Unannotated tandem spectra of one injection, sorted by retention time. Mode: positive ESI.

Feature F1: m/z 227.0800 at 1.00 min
121.0646/999 149.0594/618 93.0701/423 103.0534/263 81.0691/245 91.0540/203 79.0534/150 109.0657/134 105.0697/126 77.0393/112 119.0451/108 133.0610/102 94.0711/86 179.0673/79 122.0660/78 159.0401/78 81.0326/68 135.0951/66

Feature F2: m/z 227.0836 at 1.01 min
121.0652/999 149.0598/444 93.0708/364 81.0687/215 91.0554/212 103.0528/205 77.0390/168 131.0517/99 107.0482/96 177.0551/91 161.0639/77 159.0456/72 79.0537/65 122.0641/64 92.0610/63 133.0636/63 111.0473/54 105.0713/53

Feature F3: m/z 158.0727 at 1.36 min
70.0640/999 71.0677/165 72.9353/118 97.9674/59 77.0397/54

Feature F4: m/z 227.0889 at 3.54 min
121.0635/999 149.0600/316 77.0373/272 91.0526/213 93.0717/176 81.0695/149 103.0535/133 107.0540/95 95.0512/80 79.0520/73 131.0463/72 109.0654/61 131.0883/57 122.0662/56 177.0595/56 97.9815/54 175.0416/52

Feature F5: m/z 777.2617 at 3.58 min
227.0910/999 209.0828/591 228.0926/161 177.0566/120 325.1124/81 210.0840/75 181.0854/72 191.0704/65 163.0607/62 353.1186/52 195.0713/43 371.1446/41

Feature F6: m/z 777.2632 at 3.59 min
227.0919/999 209.0805/745 228.0922/173 210.0867/109 229.1271/78 211.0874/62 181.1116/61 181.0842/59 229.0946/55

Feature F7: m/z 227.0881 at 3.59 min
121.0650/999 149.0587/568 93.0697/449 103.0545/308 91.0564/186 79.0518/168 150.0591/157 177.0526/117 105.0676/103 77.0376/91 107.0856/85 81.0679/77 186.9484/65 69.0735/64 131.0510/64 151.0738/56 109.0642/55

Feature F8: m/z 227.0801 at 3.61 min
121.0655/999 149.0581/481 91.0539/304 93.0686/278 77.0381/191 103.0577/191 81.0692/165 131.0459/164 122.0704/134 159.0439/124 177.0500/115 105.0433/107 149.1109/100 150.0610/98 79.0540/96 67.0565/92 81.0330/90 108.1118/68

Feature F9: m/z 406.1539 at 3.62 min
149.0604/999 209.0794/734 177.0543/515 191.0692/242 121.0630/197 227.1182/127 210.0817/126 227.0930/122 191.1006/100 181.0903/87 159.0419/78 179.0689/78 167.0742/69 178.0559/61 229.1050/60 81.0697/57 145.0468/54 85.0284/52

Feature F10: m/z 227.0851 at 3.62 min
121.0647/999 93.0686/425 149.0575/230 103.0561/199 77.0388/198 79.0551/130 91.0566/126 81.0706/106 105.0688/77 131.0491/71 119.0628/69 95.0515/64 105.9297/57 128.9513/49 122.0715/49 207.1813/42 107.0494/41 101.0240/41

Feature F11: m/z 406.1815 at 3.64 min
149.0592/999 209.0809/699 177.0535/681 191.0702/186 181.0872/165 227.1249/127 210.0890/115 178.0601/112 227.0917/108 179.0647/102 121.0639/90 150.0605/79 229.1105/69 159.0450/66 85.0277/63 85.0600/59 99.0447/47 163.0693/47

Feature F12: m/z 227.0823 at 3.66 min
121.0635/999 93.0705/493 149.0588/342 91.0547/264 77.0366/255 103.0535/246 81.0710/200 150.0648/153 131.0468/138 79.0538/134 159.0442/123 145.9249/72 131.0763/70 177.0526/62 77.0672/61 104.0652/60 99.0093/59 105.0690/59

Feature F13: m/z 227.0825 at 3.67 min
121.0639/999 149.0585/410 93.0692/280 81.0694/208 91.0551/188 131.0485/130 103.0536/127 77.0359/99 133.0665/96 105.0700/89 122.0666/63 107.0517/51 145.9253/44 79.0520/43 107.0786/43 111.0457/43

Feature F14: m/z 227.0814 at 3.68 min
121.0642/999 93.0678/477 149.0618/410 91.0547/270 131.0497/175 103.0553/156 79.0541/140 77.0364/136 122.0668/121 105.0654/104 81.0696/90 109.0596/84 123.0845/78 159.0453/76 119.0453/75 177.0503/68 177.0811/61 93.1051/58

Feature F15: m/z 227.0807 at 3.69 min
121.0643/999 149.0594/442 93.0677/390 91.0530/312 77.0382/211 81.0683/173 103.0571/165 79.0543/128 122.0701/115 105.0687/92 131.0522/84 131.0837/70 159.0420/65 132.0500/59 78.0394/55 95.0466/54 150.0713/54 111.0412/52

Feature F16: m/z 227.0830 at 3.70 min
121.0646/999 149.0594/518 93.0703/410 91.0539/300 77.0371/204 81.0685/144 122.0639/129 103.0520/106 159.0416/102 79.0528/101 131.0497/97 107.0502/80 105.0704/78 81.0332/70 95.0530/53 151.0823/51 97.0254/51 150.0976/46

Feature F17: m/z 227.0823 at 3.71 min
121.0647/999 149.0589/467 93.0700/358 91.0542/233 77.0370/226 103.0538/177 79.0552/157 105.0643/150 81.0701/132 131.0513/108 109.0620/99 122.0709/80 159.0488/62 95.0492/55 150.0600/55 177.0587/55 119.0484/55 81.0304/54

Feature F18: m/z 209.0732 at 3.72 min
121.0654/999 91.0537/470 93.0711/444 149.0615/431 77.0374/317 103.0532/161 81.0688/148 105.0436/134 131.0582/106 109.0650/92 79.0581/82 104.0536/73 148.0505/73 122.0707/69 133.0653/63 82.0688/62 162.0725/60 121.1016/51

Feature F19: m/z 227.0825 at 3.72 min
121.0644/999 149.0593/527 91.0542/328 93.0700/237 131.0491/184 103.0524/141 77.0371/133 79.0522/106 81.0690/98 105.0672/91 107.0515/80 95.0476/76 177.0511/76 81.0369/74 159.0459/66 131.0836/62 133.0645/46

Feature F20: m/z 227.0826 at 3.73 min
121.0644/999 149.0590/512 93.0702/383 91.0533/271 103.0525/202 81.0683/190 77.0387/176 122.0659/124 79.0547/107 131.0472/103 150.0596/92 105.0688/76 131.0839/64 92.0585/57 91.0837/53 119.0466/50 177.0565/49 109.0630/47

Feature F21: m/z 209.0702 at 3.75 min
121.0654/999 149.0599/373 103.0530/371 77.0378/337 93.0706/316 91.0553/291 79.0535/233 131.0489/152 122.0694/109 109.0650/75 81.0339/73 65.0378/72 105.0745/64 94.0755/62 107.0455/57 81.0696/52 163.0863/51 53.0388/42

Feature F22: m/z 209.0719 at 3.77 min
121.0639/999 91.0546/400 149.0574/365 77.0374/309 93.0703/265 81.0686/163 103.0554/150 79.0528/130 159.0444/100 131.0502/77 81.0321/67 147.0671/55 115.0530/51 122.0648/49 178.0749/45

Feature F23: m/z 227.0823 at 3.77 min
121.0640/999 149.0605/469 93.0709/291 91.0554/246 77.0380/219 103.0526/163 81.0696/142 105.0725/92 150.0604/79 159.0455/79 122.0663/78 79.0535/73 131.0527/64 119.0479/59 177.0515/58 95.0466/55 133.0621/44 94.0718/42

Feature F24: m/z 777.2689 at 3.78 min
227.0911/999 209.0815/614 228.0935/106 210.0846/97 149.0582/58 177.0543/52 181.0879/46

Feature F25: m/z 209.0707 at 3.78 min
121.0645/999 93.0696/581 149.0591/441 91.0556/376 77.0387/328 103.0543/323 79.0515/153 81.0701/122 131.0490/119 122.0674/118 177.0592/104 107.0456/89 105.0746/85 81.0313/72 119.0671/69 149.0302/68 159.0426/65 119.0456/62

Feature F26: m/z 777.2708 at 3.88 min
227.0909/999 209.0815/662 228.0952/123 210.0842/82 177.0544/63 181.0866/48 149.0599/42

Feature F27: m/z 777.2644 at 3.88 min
227.0917/999 209.0799/779 228.0941/125 210.0839/81 177.0545/69 149.0592/62 181.0861/55

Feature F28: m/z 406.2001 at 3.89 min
149.0597/999 209.0795/853 177.0548/845 181.0858/273 191.0695/241 227.1230/213 191.1041/187 227.0931/177 159.0425/134 121.0627/130 150.0621/104 210.0883/101 85.0656/90 192.1072/60 229.1082/57 85.0274/57 79.0532/52 179.0695/52

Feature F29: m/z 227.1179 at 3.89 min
121.0642/999 149.0599/413 93.0695/316 77.0374/208 91.0550/192 103.0530/174 79.0537/110 81.0680/99 131.0484/98 105.0701/95 122.0679/77 94.0730/72 81.0332/63 159.0468/53 177.0491/49 131.0800/41

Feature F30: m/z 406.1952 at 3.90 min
149.0590/999 209.0803/857 177.0547/769 227.1230/284 191.0705/260 181.0860/234 191.1048/185 227.0917/164 85.0652/143 121.0633/141 150.0600/129 210.0878/127 159.0397/91 167.1067/86 179.0678/84 85.0292/77 127.0389/70 105.0662/64

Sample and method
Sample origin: Eremophila virens
MS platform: micrOTOF-Q II
Study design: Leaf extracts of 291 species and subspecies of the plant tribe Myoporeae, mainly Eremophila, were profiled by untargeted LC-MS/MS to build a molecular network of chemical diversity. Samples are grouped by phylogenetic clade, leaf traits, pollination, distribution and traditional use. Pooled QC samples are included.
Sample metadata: material: leaf extract; phylogenetic clade: h14; setting: eremean
Study: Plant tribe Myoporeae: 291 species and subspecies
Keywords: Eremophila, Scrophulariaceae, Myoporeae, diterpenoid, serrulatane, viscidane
